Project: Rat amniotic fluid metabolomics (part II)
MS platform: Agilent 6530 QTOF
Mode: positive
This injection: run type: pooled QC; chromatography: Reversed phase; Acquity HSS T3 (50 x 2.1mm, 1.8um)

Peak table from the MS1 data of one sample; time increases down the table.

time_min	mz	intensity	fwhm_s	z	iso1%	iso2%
23.22	283.109	5.7e3	3	-	-	-
23.22	697.884	5.4e3	2	2	101	-
23.22	641.208	4.4e3	4	-	-	-
23.22	408.753	4.1e3	4	2	55	-
23.23	707.329	1.6e4	4	1	41	-
23.23	603.222	1.4e4	4	1	36	-
23.23	575.926	1.3e4	3	-	-	-
23.23	721.310	1.2e4	4	1	48	-
23.23	659.272	9.0e3	4	1	48	-
23.23	342.124	5.6e3	4	2	49	-
23.23	321.122	5.5e3	4	-	-	-
23.23	635.247	4.1e3	3	1	54	-
23.23	595.437	4.0e3	5	1	59	-
23.24	675.676	2.5e4	3	1	50	-
23.24	188.648	2.4e4	3	2	26	-
23.24	750.601	2.3e4	3	1	52	-
23.24	422.299	1.5e4	2	-	-	-
23.24	209.162	8.9e3	3	2	32	-
23.24	394.265	6.9e3	4	-	-	-
23.24	433.267	4.4e3	4	-	-	-
23.25	349.242	1.2e4	3	-	-	-
23.25	587.420	7.4e3	5	2	54	-
23.25	806.034	5.6e3	4	-	-	-
23.25	603.493	4.2e3	8	1	49	-
23.26	647.512	2.1e4	3	1	40	-
23.26	815.558	4.4e3	13	-	-	-
23.26	410.247	4.0e3	4	-	-	-
23.27	343.234	9.6e3	3	-	-	-
23.27	838.552	9.4e3	10	1	68	-
23.27	669.490	9.1e3	3	1	48	25
23.27	829.537	8.7e3	4	2	81	-
23.27	860.542	7.2e3	5	1	57	-
23.27	441.326	5.0e3	3	-	-	-
23.27	613.895	4.9e3	6	-	-	-
23.27	841.551	4.7e3	5	-	-	-
23.27	780.553	2.3e4	9	1	50	-
23.27	836.541	9.3e3	5	1	57	-
23.27	818.035	6.9e3	9	-	-	-
23.28	882.524	6.0e3	10	1	57	-
23.28	141.962	5.8e3	11	-	-	-
23.28	730.484	4.0e3	4	2	74	-
23.28	902.505	4.0e3	3	1	58	-
23.29	321.279	2.5e4	3	1	23	-
23.29	180.117	1.5e4	3	2	29	-
23.29	439.749	5.9e3	8	-	-	-
23.29	708.467	5.2e3	3	1	49	-
23.29	127.966	4.8e3	7	-	-	-
23.30	573.449	1.1e4	15	-	-	-
23.30	459.346	7.7e3	3	1	34	-
23.30	613.427	5.7e3	3	-	-	-
23.30	686.448	5.7e3	3	2	68	-
23.30	527.406	5.4e3	14	1	38	-
23.30	457.362	4.0e3	3	-	-	-
23.31	453.334	1.6e4	6	1	33	-
23.31	590.452	1.3e4	4	1	56	19
23.31	814.560	7.7e3	8	-	-	-
23.31	664.436	6.3e3	3	2	66	-
23.32	642.424	6.5e3	3	2	70	-
23.32	840.561	5.6e3	12	1	61	70
23.32	606.444	4.7e3	3	-	-	-
23.32	473.351	4.5e3	3	-	-	-
23.32	620.911	4.5e3	3	-	-	-
23.32	314.705	4.4e3	3	-	-	-
23.32	301.142	3.9e3	7	-	-	-
23.32	155.110	1.4e4	3	-	-	-
23.32	830.547	8.0e3	11	2	79	-
23.32	290.237	7.9e3	3	-	-	-
23.32	196.135	7.8e3	3	2	21	-
23.32	819.041	7.1e3	10	1	44	-
23.32	816.567	5.6e3	9	-	-	-
23.32	598.899	4.7e3	4	-	-	-
23.32	832.050	4.2e3	9	-	-	-
23.33	478.332	7.3e3	12	-	-	-
23.33	391.788	4.5e3	4	-	-	-
23.34	758.567	1.1e4	3	1	45	19
23.34	398.758	5.8e3	4	2	63	-
23.34	576.886	4.4e3	4	-	-	-
23.34	755.016	4.1e3	3	2	94	-
23.34	365.232	4.1e3	3	2	45	-
23.35	695.508	1.7e4	4	1	47	16
23.35	554.374	7.6e3	3	2	58	-
23.35	440.755	4.1e3	12	-	-	-
23.36	532.361	7.9e3	3	-	-	-
23.36	510.347	7.1e3	3	2	50	-
23.36	574.448	4.6e3	15	-	-	-
23.36	436.773	4.6e3	3	2	74	-
23.36	997.698	4.0e3	3	1	61	-
23.37	856.574	1.3e4	3	1	52	27
23.37	719.565	8.3e3	4	1	50	-
23.37	379.263	5.2e3	3	2	50	-
23.37	788.573	4.7e3	6	1	61	-
23.37	741.551	4.6e3	4	1	58	-
23.37	810.564	6.9e3	5	1	63	-
23.37	870.562	6.5e3	9	1	61	-
23.37	488.335	5.9e3	4	2	56	-
23.37	466.323	4.2e3	3	2	49	-
23.38	828.558	6.8e3	5	-	-	-
23.38	589.431	6.6e3	8	-	-	-
23.38	837.553	4.9e3	5	-	-	-
23.38	176.954	4.5e3	6	-	-	-
23.39	865.626	4.7e3	2	-	-	-
23.39	880.525	4.0e3	5	1	60	-
23.40	410.760	9.0e3	10	2	55	-
23.40	579.466	4.5e3	8	-	-	-
23.41	782.568	1.9e4	15	1	48	-
23.41	427.748	1.0e4	4	2	49	-
23.41	571.410	8.6e3	3	1	47	-
23.41	428.749	6.5e3	10	1	45	-
23.41	777.572	4.3e3	4	-	-	-
23.42	683.511	5.5e3	3	-	-	-
23.42	817.538	4.8e3	2	-	-	-
23.42	441.299	2.8e4	8	1	33	-
23.42	168.117	2.2e4	4	2	22	-
23.42	188.631	1.9e4	3	2	26	-
23.42	297.279	1.8e4	3	1	22	-
23.42	661.529	1.4e4	3	1	41	-
23.42	350.242	7.5e3	3	2	46	-
23.42	760.585	5.8e3	4	1	47	-
23.42	598.450	4.6e3	8	-	-	-
23.43	814.571	5.4e3	3	-	-	-
23.43	553.424	4.9e3	8	-	-	-
23.43	689.515	4.2e3	3	-	-	-
23.44	882.590	2.3e4	3	-	-	-
23.44	449.782	6.5e3	3	2	48	-
23.44	860.601	5.9e3	2	1	57	-
23.44	645.485	4.4e3	4	-	-	-
23.44	861.596	4.0e3	4	-	-	-
23.45	599.464	2.8e4	12	1	42	-
23.45	629.473	2.4e4	4	1	41	17
23.45	630.474	1.1e4	6	-	-	-
23.45	457.365	5.9e3	4	-	-	-
23.45	423.768	5.6e3	9	-	-	-
23.45	828.585	5.1e3	5	-	-	-
23.45	185.108	4.4e3	28	-	-	-
23.45	193.124	4.2e3	3	-	-	-
23.46	186.981	2.7e4	23	-	-	-
23.46	891.702	7.6e3	13	1	61	31
23.46	748.527	6.3e3	8	1	59	-
23.46	722.511	4.8e3	7	-	-	-
23.46	723.521	4.4e3	13	-	-	-
23.47	804.553	2.4e4	9	1	46	-
23.47	167.013	2.0e4	39	-	-	-
23.47	830.565	1.7e4	8	1	63	-
23.47	615.440	9.2e3	6	1	47	-
23.47	677.478	6.8e3	7	1	54	-
23.47	882.753	5.3e3	11	-	-	-
23.47	577.481	5.0e3	10	1	46	-
23.47	402.746	4.0e3	7	2	50	-
23.47	806.566	2.9e4	9	1	48	-
23.47	140.995	2.2e4	23	-	-	-
23.47	808.582	1.7e4	14	1	48	-
23.47	98.962	5.5e3	46	-	-	-
23.47	185.989	5.2e3	22	-	-	-
23.47	188.978	4.8e3	22	-	-	-
23.47	147.954	4.1e3	48	-	-	-
23.48	145.955	2.8e4	22	-	-	-
23.48	101.965	1.1e4	22	-	-	-
23.48	174.957	7.4e3	21	-	-	-
23.48	127.957	6.6e3	9	-	-	-
23.48	633.857	5.1e3	4	-	-	-
23.48	627.469	4.4e3	3	1	46	-
23.48	496.344	4.1e3	4	-	-	-
23.49	99.970	2.6e4	22	-	-	-
23.49	653.474	1.2e4	11	1	48	-
23.49	881.754	6.3e3	13	-	-	-
23.49	139.987	4.4e3	29	-	-	-
23.49	695.508	4.2e3	3	-	-	-
23.49	469.383	4.0e3	3	-	-	-
23.50	840.572	1.8e4	4	1	53	-
23.50	671.486	1.1e4	5	1	53	-
23.50	568.428	1.1e4	5	1	52	18
23.50	818.585	1.1e4	4	1	54	-
23.50	142.991	9.1e3	22	-	-	-
23.50	129.979	6.7e3	49	-	-	-
23.50	176.953	5.2e3	15	-	-	-
23.50	133.930	4.8e3	20	-	-	-
23.50	127.983	4.4e3	6	-	-	-
23.51	679.491	1.1e4	4	1	50	17
23.51	917.714	4.8e3	10	1	53	-
23.51	144.976	4.2e3	38	-	-	-
23.52	378.253	6.6e3	4	-	-	-
23.52	709.523	5.5e3	5	1	51	-
23.52	870.577	5.2e3	3	1	63	-
23.52	363.250	4.3e3	5	2	57	-
23.52	579.445	4.1e3	7	-	-	-
23.52	687.541	7.0e3	4	1	53	-
23.52	856.578	6.8e3	6	1	55	-
23.52	566.449	6.8e3	3	-	-	-
23.52	717.552	6.7e3	4	1	49	29
23.52	461.361	5.1e3	4	1	35	-
23.52	588.434	4.5e3	4	-	-	-
23.52	739.534	4.4e3	4	1	53	31
23.52	302.704	4.2e3	4	-	-	-
23.53	485.361	2.5e4	4	1	36	-
23.53	834.582	1.0e4	15	1	48	-
23.53	506.361	8.6e3	5	1	38	-
23.53	445.367	7.8e3	3	-	-	-
23.53	882.541	6.6e3	4	1	59	58
23.53	904.525	4.6e3	5	1	69	72
23.53	812.581	4.6e3	10	1	58	-
23.53	427.318	3.9e3	2	-	-	-
23.54	804.579	3.1e4	3	-	-	-
23.54	411.768	1.2e4	9	2	46	-
23.54	822.066	1.1e4	3	1	29	14
23.54	805.566	1.0e4	3	-	-	-
23.54	886.548	8.5e3	4	1	62	-
23.54	424.775	8.0e3	11	-	-	-
23.54	892.560	6.2e3	4	1	58	-
23.54	422.767	5.3e3	4	2	56	-
23.54	485.752	5.2e3	4	2	61	-
23.54	472.751	4.0e3	3	2	59	-
23.55	810.598	1.2e4	12	1	54	-
23.55	875.603	4.2e3	6	-	-	-
23.56	832.581	2.6e4	6	1	59	-
23.56	615.472	7.1e3	4	1	50	-
23.56	173.961	4.1e3	32	-	-	-
23.57	403.317	7.6e3	3	-	-	-
23.57	444.774	1.4e4	7	2	59	-
23.57	592.469	1.0e4	4	1	45	-
23.57	614.451	9.0e3	3	-	-	-
23.57	315.713	5.5e3	4	2	45	-
23.57	340.357	4.4e3	3	-	-	-
23.58	827.599	2.1e4	12	-	-	-
23.58	433.277	1.8e4	7	-	-	-
23.58	758.038	4.0e3	2	2	102	-
23.59	782.039	4.4e3	5	2	146	-
23.60	770.040	1.3e4	4	2	119	-
23.60	399.225	1.2e4	5	2	44	-
23.60	703.504	6.7e3	6	2	76	-
23.61	386.749	2.3e4	4	2	41	-
23.61	759.498	1.6e4	3	1	48	20
23.61	366.236	1.5e4	4	2	46	-
23.61	387.748	1.1e4	4	2	52	-
23.61	728.511	7.9e3	3	2	78	-
23.61	367.234	7.4e3	4	2	43	-
23.61	703.498	7.0e3	5	2	74	-
23.61	771.525	5.8e3	3	1	54	-
23.61	475.995	4.8e3	3	3	97	-
23.61	716.513	4.2e3	3	-	-	-
23.61	777.482	4.2e3	4	-	-	-
23.62	359.245	5.9e3	4	2	43	-
23.62	749.516	5.0e3	5	-	-	-
23.62	765.511	4.7e3	3	-	-	-
23.62	774.522	4.0e3	4	-	-	-
23.62	752.521	3.9e3	5	1	53	-
23.64	864.571	6.8e3	9	1	61	-
23.64	750.510	5.5e3	4	-	-	-
23.64	811.606	5.1e3	5	1	62	-
23.64	825.593	5.0e3	3	-	-	-
23.64	858.591	5.0e3	6	1	62	38
23.65	655.490	9.6e3	3	-	-	-
23.65	599.465	7.8e3	3	-	-	-
23.65	127.957	6.6e3	4	-	-	-
23.65	647.483	6.4e3	3	1	51	-
23.65	866.583	4.6e3	5	1	60	52
23.65	881.754	4.3e3	3	-	-	-
23.65	436.338	4.2e3	4	-	-	-
23.66	445.782	1.1e4	5	2	56	-
23.66	679.501	1.1e4	4	1	44	30
23.66	678.509	9.6e3	3	-	-	-
23.66	601.480	7.3e3	4	1	34	-
23.66	647.491	6.6e3	3	1	49	-
23.66	822.564	6.4e3	4	-	-	-
23.66	441.765	4.9e3	5	2	67	-
23.66	608.463	4.3e3	3	-	-	-
23.66	835.594	4.0e3	4	-	-	-
23.67	828.600	2.9e4	7	-	-	-
23.67	433.781	2.6e4	4	2	46	-
23.67	434.776	5.5e3	5	-	-	-
23.68	783.049	1.1e4	4	2	98	-
23.68	785.057	4.5e3	5	-	-	-
23.70	729.519	1.1e4	4	2	79	-
23.70	801.064	9.5e3	4	2	104	-
23.70	755.024	7.3e3	5	1	23	-
23.70	721.857	5.6e3	3	3	89	-
23.70	378.245	5.0e3	5	2	49	-
23.70	493.339	4.1e3	5	3	86	-
23.71	380.244	1.9e4	4	2	45	-
23.71	785.518	1.8e4	5	1	52	18
23.71	862.625	1.0e4	4	1	57	-
23.71	450.790	8.6e3	5	2	53	-
23.72	784.558	7.8e3	6	-	-	-
23.72	884.609	1.5e4	6	1	53	20
23.72	412.236	7.2e3	7	-	-	-
23.72	757.030	4.3e3	4	2	109	-
23.73	774.561	1.7e4	4	1	56	-
23.73	791.530	4.8e3	8	-	-	-
23.73	649.485	4.0e3	5	2	82	-
23.74	796.544	2.5e4	3	1	49	23
23.74	406.759	1.2e4	4	2	48	-
23.74	597.426	5.0e3	9	1	39	-
23.74	853.591	4.9e3	4	-	-	-
23.74	820.553	4.1e3	10	1	57	-
23.75	631.491	3.0e4	3	1	39	9
23.75	806.554	1.5e4	9	-	-	-
23.75	743.564	5.3e3	3	1	49	-
23.75	853.581	4.4e3	5	-	-	-
23.75	777.527	4.4e3	2	-	-	-
23.76	704.532	1.1e4	4	-	-	-
23.76	679.496	7.9e3	4	1	44	31
23.76	141.964	6.6e3	37	-	-	-
23.76	738.547	6.4e3	3	-	-	-
23.76	705.524	6.1e3	5	1	31	-
23.77	872.579	1.5e4	4	1	57	-
23.77	726.509	1.4e4	3	-	-	-
23.77	829.555	1.3e4	4	-	-	-
23.77	677.559	1.1e4	4	1	46	-
23.77	699.541	1.0e4	4	1	41	-
23.77	358.257	9.5e3	4	-	-	-
23.77	444.775	4.9e3	4	-	-	-
23.77	917.716	4.3e3	5	-	-	-
23.77	872.575	1.5e4	4	1	58	-
23.77	433.276	1.3e4	7	-	-	-
23.77	441.762	5.6e3	4	2	52	-
23.78	344.697	4.1e3	4	-	-	-
23.79	800.525	1.6e4	4	1	56	-
23.79	714.538	7.1e3	4	2	55	-
23.79	777.042	4.9e3	4	2	142	-
23.80	708.531	1.7e4	3	-	-	-
23.80	778.537	1.4e4	8	1	72	-
23.80	393.757	1.2e4	3	2	47	-
23.80	773.516	1.1e4	3	-	-	-
23.80	379.261	9.6e3	4	-	-	-
23.80	741.546	8.4e3	5	1	74	40
23.80	406.235	8.0e3	5	-	-	-
23.80	373.244	7.7e3	4	2	51	-
23.80	408.748	6.9e3	4	2	62	-
23.80	394.756	5.9e3	4	2	52	-
23.80	374.242	4.2e3	3	-	-	-
23.80	784.515	4.1e3	4	-	-	-
23.81	719.568	1.0e4	4	1	46	-
23.81	728.036	4.2e3	2	-	-	-
23.82	587.945	4.5e3	3	2	57	-
23.82	749.557	1.9e4	5	1	61	25
23.82	915.738	1.1e4	3	1	69	-
23.82	263.682	7.6e3	3	2	45	-
23.82	243.170	6.2e3	3	2	31	-
23.82	169.124	5.6e3	4	2	25	-
23.82	859.631	5.3e3	3	1	72	35
23.82	854.585	5.2e3	6	1	48	-
23.82	531.343	4.7e3	3	-	-	-
23.82	772.541	4.6e3	8	-	-	-
23.82	858.596	4.1e3	4	-	-	-
23.83	189.638	1.6e4	3	2	30	-
23.83	383.265	1.6e4	5	2	48	-
23.83	581.455	1.5e4	4	1	46	13
23.83	794.533	5.6e3	5	-	-	-
23.83	655.491	5.5e3	14	1	52	-
23.83	617.505	5.0e3	3	1	42	-
23.83	425.337	5.0e3	3	-	-	-
23.83	812.607	4.8e3	3	-	-	-
23.83	766.537	4.5e3	4	1	62	40
23.83	836.605	4.0e3	3	-	-	-
23.84	804.552	2.4e4	11	1	48	-
23.84	826.562	2.2e4	3	1	51	-
23.85	396.747	3.1e4	4	2	46	-
23.85	918.727	4.6e3	3	-	-	-
23.85	835.591	4.3e3	7	-	-	-
23.85	601.480	4.0e3	7	-	-	-
23.86	116.986	9.4e3	49	-	-	-
23.87	700.572	6.1e3	4	-	-	-
23.87	764.523	4.2e3	6	2	51	-
23.87	877.613	3.9e3	9	-	-	-
23.87	834.581	8.2e3	3	-	-	-
23.87	369.764	6.7e3	4	1	36	-
23.87	127.956	6.6e3	8	-	-	-
23.88	450.299	1.2e4	5	1	30	-
23.88	749.535	9.9e3	2	-	-	-
23.89	814.502	7.4e3	3	-	-	-
23.89	337.168	7.1e3	4	-	-	-
23.89	750.010	6.5e3	4	1	31	16
23.89	810.493	5.4e3	2	-	-	-
23.89	393.736	4.8e3	4	-	-	-
23.89	127.980	4.6e3	5	-	-	-
23.90	820.523	7.4e3	5	1	51	-
23.90	110.009	4.8e3	40	-	-	-
23.90	386.749	4.1e3	5	-	-	-
23.90	449.728	4.0e3	5	-	-	-
23.91	826.542	2.4e4	5	1	58	23
23.91	453.337	5.6e3	9	1	33	-
23.91	133.930	4.2e3	15	-	-	-
23.92	715.574	1.3e4	4	1	49	14
23.92	421.755	1.0e4	9	2	55	-
23.92	176.953	5.2e3	15	-	-	-
23.92	158.013	4.7e3	40	-	-	-
23.92	737.558	1.5e4	4	1	55	20
23.92	681.507	1.2e4	7	1	49	22
23.92	377.266	1.2e4	4	2	53	-
23.92	917.722	1.0e4	10	1	60	25
23.92	174.958	7.7e3	15	-	-	-
23.92	127.964	7.7e3	4	-	-	-
23.92	891.705	5.0e3	9	1	66	-
23.92	881.755	4.5e3	10	1	71	-
23.93	168.983	2.8e4	17	1	17	-
23.93	834.593	8.3e3	4	1	55	44
23.93	808.565	7.6e3	5	1	51	-
23.93	831.559	6.3e3	5	-	-	-
23.95	126.989	1.1e4	49	-	-	-
23.95	870.526	4.5e3	4	1	65	41
23.96	854.570	7.0e3	6	1	61	37
